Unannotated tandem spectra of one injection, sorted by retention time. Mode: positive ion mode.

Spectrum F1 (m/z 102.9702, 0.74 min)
ms2 <- data.frame(m_z = c(84.9596, 85.0851, 88.0241, 91.0425, 96.9512, 97.0273, 99.0248),
  i = c(20, 6, 100, 9, 7, 70, 8))

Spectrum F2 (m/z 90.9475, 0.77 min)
ms2 <- data.frame(m_z = c(79.0166, 79.1712, 85.0233, 85.5190, 88.0214),
  i = c(88, 8, 41, 49, 100))

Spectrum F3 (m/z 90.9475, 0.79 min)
ms2 <- data.frame(m_z = c(87.5249, 88.0239, 90.9473),
  i = c(22, 100, 17))

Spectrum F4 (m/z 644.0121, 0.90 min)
ms2 <- data.frame(m_z = c(137.1026, 222.8697, 359.8986, 398.9808, 410.8812, 420.7901, 428.9222, 451.9059, 460.1596, 497.0973, 522.9987, 530.2899, 537.8302, 553.7684, 554.3619, 556.2609, 591.3582, 606.0552, 625.7787, 635.6918, 638.5969, 644.0084),
  i = c(9, 12, 10, 9, 6, 11, 8, 13, 7, 9, 17, 5, 9, 25, 7, 14, 15, 8, 7, 6, 9, 100))

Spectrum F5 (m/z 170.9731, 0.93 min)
ms2 <- data.frame(m_z = c(84.9584, 86.0548, 107.0811, 108.0038, 112.0408, 125.9882, 127.0718, 128.0157, 147.9874, 149.9406, 152.9444, 162.0088, 166.9810, 169.0882),
  i = c(100, 16, 13, 22, 20, 21, 20, 9, 13, 10, 5, 41, 9, 15))

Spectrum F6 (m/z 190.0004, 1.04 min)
ms2 <- data.frame(m_z = c(75.0412, 79.0209, 84.9592, 89.9404, 98.0683, 101.9627, 102.9695, 105.9658, 115.0085, 119.9514, 120.9661, 125.9865, 128.9550, 129.0519, 134.9408, 142.9985, 144.0010, 147.9881, 148.9820, 155.1107, 161.0389, 162.0066, 163.0092, 165.0297, 165.9557, 166.9612, 166.9824, 167.9751, 169.0339, 170.9126, 170.9655, 171.1158, 180.0215, 183.8529, 185.9646),
  i = c(5, 13, 100, 18, 17, 14, 14, 14, 9, 12, 7, 30, 7, 10, 21, 13, 19, 21, 11, 13, 9, 67, 14, 14, 13, 7, 12, 28, 19, 14, 10, 17, 7, 14, 11))

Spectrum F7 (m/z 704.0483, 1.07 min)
ms2 <- data.frame(m_z = c(172.0721, 254.9291, 264.9073, 373.8756, 411.6892, 413.8761, 422.8337, 434.8016, 503.8192, 516.8594, 536.4643, 548.1221, 548.7225, 555.7520, 557.5670, 558.0085, 579.9885, 592.8924, 606.7446, 610.4191, 622.0414, 628.3204, 630.3150, 633.6739, 634.8312, 644.0121, 646.0814, 674.8450),
  i = c(18, 12, 12, 7, 11, 8, 9, 15, 13, 7, 13, 10, 6, 5, 6, 14, 14, 11, 8, 9, 7, 15, 12, 9, 9, 100, 9, 9))

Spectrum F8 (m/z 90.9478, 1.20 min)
ms2 <- data.frame(m_z = c(76.5143, 85.5191, 88.0246, 88.1032, 90.9482),
  i = c(5, 18, 100, 5, 21))

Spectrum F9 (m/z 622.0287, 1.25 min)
ms2 <- data.frame(m_z = c(208.9216, 212.9184, 225.9285, 227.9233, 229.9229, 232.9222, 243.9442, 244.9333, 245.9400, 247.9308, 248.9228, 265.9401, 267.9416, 269.9332, 274.9302, 287.9460, 289.9402, 290.9221, 291.9368, 309.9528, 311.9441, 331.9551, 349.9636, 351.9597, 371.9727, 373.9703, 393.9720, 413.9734, 415.9713, 455.9836, 475.9977, 477.9804, 540.0071, 541.0165, 558.0093, 622.0286),
  i = c(1, 2, 1, 2, 2, 2, 2, 2, 3, 1, 2, 1, 3, 2, 2, 2, 3, 2, 2, 1, 2, 4, 1, 3, 1, 1, 4, 2, 2, 3, 3, 2, 11, 2, 1, 100))

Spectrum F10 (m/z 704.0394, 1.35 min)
ms2 <- data.frame(m_z = c(86.0980, 171.9490, 366.3852, 371.9756, 428.7862, 439.8438, 446.8058, 447.0750, 484.7679, 499.3271, 512.8217, 520.2118, 527.8926, 535.1968, 540.2889, 563.0042, 606.8234, 617.7542, 644.0137, 644.5522, 645.0053, 646.0267, 657.7702, 670.5992, 684.5678),
  i = c(13, 18, 11, 13, 10, 7, 14, 11, 8, 6, 17, 12, 15, 9, 11, 7, 9, 10, 100, 8, 8, 13, 7, 8, 6))

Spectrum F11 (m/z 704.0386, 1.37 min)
ms2 <- data.frame(m_z = c(256.8338, 313.8981, 376.9134, 401.2082, 424.8738, 440.3005, 441.6627, 442.6841, 447.0945, 467.8824, 480.3143, 496.7440, 516.8495, 517.8267, 554.0966, 558.1088, 566.6530, 567.7098, 569.6929, 572.7330, 583.0383, 602.0201, 621.9987, 637.4011, 644.0137, 645.0056, 648.7727, 661.6992, 676.5468, 699.1045),
  i = c(10, 14, 16, 8, 14, 21, 19, 5, 14, 21, 8, 11, 10, 15, 10, 9, 16, 8, 8, 12, 11, 7, 17, 18, 100, 14, 12, 8, 12, 26))

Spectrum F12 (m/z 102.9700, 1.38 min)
ms2 <- data.frame(m_z = c(84.9600, 85.0818, 88.0234, 90.0189, 95.0582, 97.0277, 100.0340, 102.9707),
  i = c(86, 8, 82, 10, 11, 100, 14, 19))

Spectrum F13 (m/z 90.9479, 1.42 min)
ms2 <- data.frame(m_z = c(79.0199, 85.0222, 88.0230, 90.9495),
  i = c(12, 11, 100, 3))

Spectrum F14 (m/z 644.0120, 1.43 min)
ms2 <- data.frame(m_z = c(237.0649, 337.2226, 348.7886, 360.4320, 376.4182, 401.8700, 419.3000, 426.3787, 445.9425, 473.0795, 485.3183, 487.8209, 508.8259, 529.8687, 535.4933, 551.3743, 552.9091, 560.7926, 562.9838, 568.0086, 601.8254, 624.5690, 635.0507, 644.0110),
  i = c(6, 7, 5, 9, 9, 4, 5, 6, 11, 8, 7, 3, 7, 6, 7, 8, 7, 6, 5, 3, 9, 5, 3, 100))

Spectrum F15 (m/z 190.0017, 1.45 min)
ms2 <- data.frame(m_z = c(84.9603, 99.0026, 102.9684, 114.9673, 121.9701, 123.0044, 125.9828, 126.9698, 127.1098, 131.9698, 142.9443, 143.9995, 145.0138, 146.9749, 149.9487, 149.9824, 152.9332, 154.9680, 155.1100, 157.0884, 160.9744, 162.0143, 163.0048, 163.0282, 163.1150, 165.9950, 166.9660, 167.9613, 171.9454, 172.9744, 174.1216, 178.0138, 179.0025, 179.0489, 181.0458),
  i = c(100, 9, 14, 8, 7, 12, 10, 9, 8, 10, 9, 14, 15, 13, 7, 6, 9, 7, 7, 6, 16, 17, 11, 33, 9, 11, 10, 7, 10, 8, 5, 8, 12, 7, 10))

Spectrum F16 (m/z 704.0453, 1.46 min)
ms2 <- data.frame(m_z = c(84.0825, 88.1175, 168.0661, 227.9185, 326.0372, 371.7794, 391.2173, 394.7510, 433.7091, 436.3428, 461.8144, 464.4453, 482.2167, 483.3534, 494.1235, 516.8658, 552.3664, 556.2980, 562.7246, 564.6853, 581.9688, 582.0206, 582.7766, 586.7656, 587.0496, 603.0201, 604.3765, 613.2444, 632.1948, 637.0085, 643.8863, 644.0090, 644.9499, 645.0023, 650.7209, 653.6738),
  i = c(7, 12, 16, 15, 6, 14, 10, 9, 10, 17, 7, 11, 14, 15, 10, 8, 14, 17, 12, 9, 8, 7, 9, 19, 5, 11, 12, 11, 11, 10, 10, 100, 9, 14, 6, 11))

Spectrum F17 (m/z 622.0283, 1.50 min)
ms2 <- data.frame(m_z = c(212.9163, 225.9289, 227.9243, 229.9257, 244.9270, 245.9345, 246.9203, 248.9189, 248.9809, 254.9236, 265.9475, 267.9468, 268.9412, 269.9360, 287.9483, 288.9286, 289.9390, 309.9454, 311.0004, 311.9499, 331.9539, 351.9612, 352.9447, 373.9616, 391.9740, 393.9719, 411.9677, 413.9761, 415.9731, 455.9873, 457.9852, 475.9951, 477.9899, 540.0066, 558.0154, 622.0282),
  i = c(2, 1, 1, 1, 1, 3, 1, 2, 2, 2, 1, 2, 1, 3, 1, 1, 1, 1, 1, 1, 3, 1, 3, 2, 1, 2, 1, 1, 2, 4, 1, 2, 3, 11, 3, 100))

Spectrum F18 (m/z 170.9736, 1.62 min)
ms2 <- data.frame(m_z = c(84.9585, 88.9523, 97.0651, 98.9534, 98.9887, 109.0248, 125.9844, 126.0250, 127.9706, 130.1245, 139.9872, 141.9664, 144.0016, 153.0914, 160.0442, 161.9365, 162.0110, 170.9709),
  i = c(100, 33, 18, 11, 12, 15, 28, 10, 11, 13, 12, 12, 20, 17, 17, 7, 22, 21))

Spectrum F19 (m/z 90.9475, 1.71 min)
ms2 <- data.frame(m_z = c(79.0182, 88.0224, 88.5236),
  i = c(47, 100, 5))

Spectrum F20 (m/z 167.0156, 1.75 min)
ms2 <- data.frame(m_z = c(84.9600, 85.0357, 116.9661, 118.0212, 118.8895, 120.9804, 125.9854, 130.9594, 131.0660, 138.9974, 143.9953, 148.9831, 149.9497, 150.9731, 151.0995, 162.0097, 164.0794),
  i = c(100, 4, 10, 12, 8, 8, 23, 10, 5, 9, 62, 9, 10, 8, 7, 35, 9))

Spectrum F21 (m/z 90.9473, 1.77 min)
ms2 <- data.frame(m_z = c(75.0245, 79.0175, 88.0227),
  i = c(11, 33, 100))

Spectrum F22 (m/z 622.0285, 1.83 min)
ms2 <- data.frame(m_z = c(164.9580, 212.9156, 227.9272, 228.9089, 229.9186, 232.9222, 243.9444, 245.9377, 246.9194, 247.9298, 248.9239, 254.9289, 265.9400, 267.9423, 269.9362, 285.9536, 287.9445, 288.9319, 289.9408, 290.9216, 291.9341, 309.9567, 311.9462, 329.9512, 331.9565, 333.9472, 391.9811, 393.9691, 413.9772, 415.9750, 455.9873, 475.9950, 477.9926, 540.0065, 558.0163, 622.0288),
  i = c(1, 3, 2, 3, 2, 1, 1, 5, 2, 2, 1, 1, 2, 3, 3, 2, 2, 1, 3, 1, 1, 2, 1, 1, 3, 2, 2, 4, 3, 2, 2, 2, 2, 11, 3, 100))

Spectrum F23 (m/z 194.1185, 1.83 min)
ms2 <- data.frame(m_z = c(106.9902, 113.9445, 121.1013, 130.9699, 135.0435, 136.0746, 137.9437, 139.0728, 141.9693, 143.0714, 144.9812, 151.9526, 152.0138, 152.9638, 152.9837, 165.0090, 166.9835, 167.0640, 169.9701, 170.9723, 172.9439, 176.0563, 178.9676, 185.9633, 186.0007, 186.9749, 188.9338, 194.1204),
  i = c(9, 14, 9, 13, 28, 10, 6, 6, 9, 8, 9, 10, 11, 13, 10, 4, 12, 7, 8, 43, 11, 10, 11, 13, 9, 11, 15, 100))

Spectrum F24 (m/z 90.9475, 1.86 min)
ms2 <- data.frame(m_z = c(76.5157, 79.0189, 85.5181, 88.0232),
  i = c(13, 44, 27, 100))

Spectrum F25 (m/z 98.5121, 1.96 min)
ms2 <- data.frame(m_z = c(77.9990, 87.0037, 95.0124, 96.0100),
  i = c(17, 100, 15, 17))

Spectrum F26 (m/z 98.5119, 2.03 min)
ms2 <- data.frame(m_z = c(77.9982, 80.9875, 81.9365, 85.0244, 87.0039, 93.0359, 96.0093, 97.0118),
  i = c(25, 8, 3, 10, 64, 9, 100, 8))

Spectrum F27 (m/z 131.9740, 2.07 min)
ms2 <- data.frame(m_z = c(77.0029, 79.0204, 88.0029, 89.0041, 89.9331, 89.9704, 90.9005, 90.9483, 99.0126, 99.9459, 104.0079, 106.0328, 107.9520, 112.0244, 112.9884, 113.9647, 115.0771, 115.1393, 122.0166, 131.9753),
  i = c(17, 13, 18, 19, 13, 15, 28, 50, 9, 9, 15, 17, 18, 21, 18, 100, 16, 5, 6, 91))

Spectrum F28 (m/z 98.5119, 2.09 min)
ms2 <- data.frame(m_z = c(78.0029, 79.0195, 85.0165, 86.0064, 87.0052, 88.0242, 96.0091, 97.0089),
  i = c(23, 12, 12, 10, 65, 37, 100, 8))

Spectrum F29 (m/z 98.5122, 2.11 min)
ms2 <- data.frame(m_z = c(79.0151, 81.9354, 87.0040, 88.0233, 96.0097),
  i = c(7, 6, 71, 14, 100))

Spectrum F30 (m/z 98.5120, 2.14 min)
ms2 <- data.frame(m_z = c(76.0171, 78.0147, 79.0202, 87.0048, 88.0215, 90.9496, 96.0092, 97.0119),
  i = c(12, 7, 8, 100, 10, 6, 78, 7))

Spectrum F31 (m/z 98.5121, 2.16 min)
ms2 <- data.frame(m_z = c(77.9996, 86.0074, 87.0039, 96.0097, 96.1183, 97.0089),
  i = c(24, 9, 100, 63, 9, 10))

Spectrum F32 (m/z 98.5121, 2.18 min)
ms2 <- data.frame(m_z = c(77.9999, 80.9735, 85.0234, 86.9890, 87.0043, 88.0032, 88.8901, 95.0107, 96.0085, 97.0101),
  i = c(31, 23, 10, 13, 100, 12, 5, 11, 99, 19))

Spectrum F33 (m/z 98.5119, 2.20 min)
ms2 <- data.frame(m_z = c(77.9997, 87.0036, 88.0041, 88.0236, 90.9472, 92.0600, 95.0117, 96.0096),
  i = c(16, 100, 5, 7, 5, 3, 6, 91))

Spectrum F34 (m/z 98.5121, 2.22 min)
ms2 <- data.frame(m_z = c(80.9724, 86.0050, 86.9708, 87.0042, 88.0225, 90.9282, 94.0278, 96.0098),
  i = c(8, 10, 11, 48, 25, 10, 9, 100))

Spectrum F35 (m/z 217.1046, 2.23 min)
ms2 <- data.frame(m_z = c(103.9762, 106.9912, 111.0393, 123.0538, 123.0874, 124.0852, 125.0202, 131.0060, 139.0752, 142.9904, 143.9957, 144.9569, 154.9908, 162.0083, 165.0091, 171.9357, 174.9814, 176.0155, 188.9771, 193.9466, 194.0231, 195.0030, 195.0430, 199.0975, 201.1024, 211.0138, 217.1077),
  i = c(9, 8, 10, 3, 10, 15, 10, 9, 6, 5, 7, 5, 5, 12, 7, 10, 9, 8, 7, 7, 7, 6, 8, 9, 10, 14, 100))

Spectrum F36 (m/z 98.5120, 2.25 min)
ms2 <- data.frame(m_z = c(77.9994, 85.0242, 86.0045, 87.0041, 88.0238, 90.9473, 94.0275, 95.0127, 96.0092),
  i = c(10, 11, 5, 100, 17, 4, 4, 6, 81))

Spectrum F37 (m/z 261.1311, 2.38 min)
ms2 <- data.frame(m_z = c(113.9594, 125.0973, 128.9468, 130.9758, 131.9734, 141.9564, 152.0515, 153.0723, 153.9699, 164.9680, 172.9831, 173.1190, 185.0296, 188.9276, 195.0277, 198.0560, 200.0536, 201.0157, 205.0092, 205.0408, 209.0673, 216.0047, 219.0091, 219.9637, 221.0746, 233.0684, 236.9863, 237.9546, 238.0382, 238.9747, 247.0910, 248.0360, 248.1154, 248.9760, 251.0611, 261.1306),
  i = c(12, 11, 11, 14, 12, 32, 13, 17, 12, 16, 15, 9, 13, 14, 10, 10, 16, 10, 16, 19, 10, 12, 9, 11, 9, 10, 14, 13, 11, 9, 11, 11, 12, 11, 14, 100))

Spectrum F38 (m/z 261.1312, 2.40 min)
ms2 <- data.frame(m_z = c(79.9609, 109.0625, 110.0734, 115.0043, 117.9310, 131.9541, 136.0837, 141.9472, 144.9532, 145.1042, 156.8998, 158.9315, 159.9700, 165.0435, 169.0810, 171.1002, 175.0750, 175.9777, 184.9438, 185.0775, 185.9803, 186.9916, 200.9950, 203.1273, 212.9534, 214.0648, 215.0182, 217.9982, 219.0350, 225.1169, 235.0274, 238.9752, 241.9591, 243.0940, 257.9869, 261.1320),
  i = c(9, 7, 7, 6, 6, 7, 10, 14, 6, 6, 7, 7, 21, 6, 7, 6, 6, 6, 8, 6, 7, 6, 10, 6, 6, 9, 10, 7, 6, 8, 6, 8, 7, 7, 6, 100))

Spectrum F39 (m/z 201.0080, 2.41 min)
ms2 <- data.frame(m_z = c(97.0719, 97.9664, 114.9533, 115.0523, 123.0794, 126.9716, 131.9759, 132.9930, 141.9352, 142.0454, 146.0684, 146.9655, 155.1085, 158.9639, 159.9680, 162.0097, 164.9431, 165.0802, 167.1050, 173.0123, 176.9753, 177.0051, 177.9786, 178.0939, 179.0007, 182.9381, 183.1017, 195.0094),
  i = c(14, 11, 17, 13, 29, 16, 26, 12, 9, 9, 11, 27, 12, 24, 100, 10, 10, 14, 20, 14, 5, 9, 26, 18, 15, 10, 25, 18))

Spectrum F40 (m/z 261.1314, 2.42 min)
ms2 <- data.frame(m_z = c(84.9599, 88.0465, 97.0628, 114.0553, 115.0116, 117.9327, 131.9041, 134.9428, 135.9456, 139.0719, 143.0565, 149.9833, 159.9494, 162.0060, 185.0776, 194.9958, 197.0090, 200.0537, 201.0180, 202.0090, 204.0760, 212.9527, 215.0096, 219.0331, 219.9680, 219.9883, 220.0584, 222.9710, 223.0276, 226.8616, 232.9689, 242.0783, 245.0834, 253.0795, 256.9611, 261.1337),
  i = c(14, 7, 9, 15, 10, 8, 6, 10, 8, 12, 15, 8, 10, 11, 9, 13, 13, 10, 8, 10, 6, 6, 10, 13, 7, 9, 13, 10, 5, 11, 8, 13, 5, 10, 6, 100))

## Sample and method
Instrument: maXis 4G
Run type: blank
Study: Nobel twin study blood plasma
